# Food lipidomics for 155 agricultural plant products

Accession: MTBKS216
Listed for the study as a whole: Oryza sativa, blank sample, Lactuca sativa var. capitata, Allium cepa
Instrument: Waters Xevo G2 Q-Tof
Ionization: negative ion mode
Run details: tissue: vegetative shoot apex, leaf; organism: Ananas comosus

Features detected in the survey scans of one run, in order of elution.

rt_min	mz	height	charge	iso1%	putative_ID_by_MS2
0.34	1171.565	1.1e3	-	-
0.34	811.446	1.0e3	-	-
0.35	619.386	1.1e4	1	32	C35H55O9-
0.35	403.104	2.4e3	-	-
0.35	191.021	1.4e3	-	-
0.35	1273.572	9.6e2	-	-
0.37	343.082	2.9e3	1	20
0.37	782.442	1.2e3	-	-
0.38	337.055	1.7e3	-	-
0.38	111.009	1.1e3	-	-
0.40	1431.633	1.3e3	1	76
0.40	671.171	1.0e3	-	-
0.41	797.461	1.4e3	-	-
0.48	795.454	5.6e3	-	-
0.48	337.058	2.4e3	-	-
0.50	793.438	1.1e3	-	-
0.51	115.004	4.1e3	-	-
0.51	796.456	2.8e3	-	-
0.53	133.015	8.8e3	-	-
0.56	331.949	1.9e3	-	-
0.56	191.019	1.6e3	-	-
0.58	367.068	9.2e2	-	-
0.59	923.472	9.1e2	-	-
0.61	949.478	1.4e3	-	-
0.62	337.057	1.8e3	1	20
0.64	180.841	1.2e3	-	-
0.66	837.462	2.5e3	-	-
0.66	176.842	1.1e3	-	-
0.66	633.399	1.5e3	-	-
0.70	838.469	1.2e3	-	-
0.75	879.475	2.1e3	-	-
0.80	880.477	1.3e3	-	-
0.81	178.842	2.2e3	-	-
0.82	221.905	1.0e3	-	-
0.91	331.951	1.3e3	-	-
0.92	100.934	1.0e3	-	-
0.93	603.393	1.9e3	-	-
0.95	337.060	1.1e3	-	-
0.95	921.485	1.3e3	1	50
0.97	331.954	1.1e3	-	-
